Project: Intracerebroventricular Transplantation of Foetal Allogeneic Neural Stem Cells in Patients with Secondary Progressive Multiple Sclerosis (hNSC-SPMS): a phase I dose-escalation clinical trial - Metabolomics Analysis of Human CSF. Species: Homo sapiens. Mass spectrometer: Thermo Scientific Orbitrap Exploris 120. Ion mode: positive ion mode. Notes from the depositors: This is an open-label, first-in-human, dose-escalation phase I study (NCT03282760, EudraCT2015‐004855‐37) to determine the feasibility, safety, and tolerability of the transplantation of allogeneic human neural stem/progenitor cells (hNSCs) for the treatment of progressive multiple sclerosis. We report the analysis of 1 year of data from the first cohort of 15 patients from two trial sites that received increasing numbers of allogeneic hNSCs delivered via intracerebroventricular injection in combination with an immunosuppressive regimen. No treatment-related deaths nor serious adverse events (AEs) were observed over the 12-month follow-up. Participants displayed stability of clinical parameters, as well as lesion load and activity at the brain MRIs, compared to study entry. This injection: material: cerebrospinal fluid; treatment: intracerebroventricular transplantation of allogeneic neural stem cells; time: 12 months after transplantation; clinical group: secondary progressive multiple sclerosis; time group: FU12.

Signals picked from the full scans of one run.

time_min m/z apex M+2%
1.70 184.961 8.8e4 -
1.70 252.886 5.5e4 -
1.70 254.378 4.5e4 -
1.70 287.980 4.0e4 -
1.70 301.888 3.9e4 -
1.70 148.977 3.9e5 -
1.70 292.376 2.6e5 -
1.70 204.967 1.6e5 -
1.70 291.378 6.8e4 -
1.70 264.381 5.1e4 -
1.70 174.977 4.7e4 -
1.71 153.949 1.4e5 -
1.71 177.967 6.5e4 -
1.71 96.961 5.4e4 -
1.71 194.118 1.3e5 -
1.71 102.128 1.2e5 -
1.71 163.940 5.3e4 -
1.71 151.075 4.4e4 -
1.72 294.863 4.0e4 -
1.72 230.982 4.2e4 -
1.73 187.960 6.1e4 -
1.73 247.167 1.3e5 -
1.74 252.073 1.1e5 -
1.74 166.084 7.3e4 -
1.74 173.081 6.0e4 -
1.74 182.962 4.7e4 -
1.74 144.102 8.9e4 -
1.74 220.118 8.2e4 -
1.75 560.132 4.2e4 -
1.75 232.154 2.8e5 -
1.75 159.026 2.0e5 -
1.75 166.086 1.0e5 -
1.75 227.983 7.1e4 -
1.75 213.098 5.3e4 -
1.75 156.042 4.6e4 -
1.76 173.128 2.4e5 -
1.76 508.961 1.2e5 -
1.76 298.000 7.1e4 -
1.76 195.123 6.5e4 -
1.76 270.910 5.6e4 -
1.76 266.884 1.6e5 -
1.76 217.105 1.3e5 -
1.76 174.112 8.6e4 -
1.76 232.980 4.6e4 -
1.76 155.118 4.5e4 -
1.76 265.886 3.9e4 -
1.77 199.988 4.4e5 -
1.77 298.097 3.0e5 -
1.77 247.129 2.2e5 -
1.77 157.084 1.3e5 -
1.77 136.112 1.1e5 -
1.77 258.218 1.7e5 -
1.77 169.097 1.0e5 -
1.77 191.079 7.0e4 -
1.77 112.520 6.8e4 -
1.77 224.128 5.8e4 -
1.77 259.014 5.6e4 -
1.77 147.031 3.9e4 -
1.78 261.131 2.6e5 -
1.78 239.149 2.2e5 -
1.78 176.074 7.8e4 -
1.78 183.113 7.6e4 -
1.78 261.145 4.7e5 -
1.78 143.040 3.5e5 -
1.78 159.092 2.7e5 -
1.79 182.069 7.0e5 -
1.79 506.962 1.6e5 -
1.79 213.123 8.8e4 -
1.79 595.321 8.2e4 -
1.79 329.160 7.4e5 -
1.79 195.113 7.1e5 -
1.79 271.227 4.7e5 -
1.79 127.039 4.1e5 -
1.79 361.222 3.2e5 -
1.79 305.157 2.1e5 -
1.79 269.211 2.0e5 -
1.79 297.242 2.0e5 -
1.79 312.041 1.9e5 -
1.79 155.545 1.8e5 -
1.79 279.031 1.4e5 -
1.79 269.042 1.1e5 -
1.79 136.062 9.8e4 -
1.79 115.076 9.2e4 -
1.79 237.221 9.2e4 -
1.79 197.075 7.8e5 -
1.79 275.139 7.8e5 -
1.79 200.070 7.6e5 -
1.79 441.144 6.6e5 -
1.79 285.123 6.2e5 -
1.79 143.040 6.2e5 -
1.79 440.135 5.5e5 -
1.79 182.097 5.5e5 -
1.79 190.086 5.5e5 -
1.79 431.114 5.3e5 -
1.79 172.110 5.2e5 -
1.79 216.171 4.9e5 -
1.79 156.044 4.5e5 -
1.79 176.066 4.2e5 -
1.79 141.541 3.8e5 -
1.79 143.539 3.7e5 -
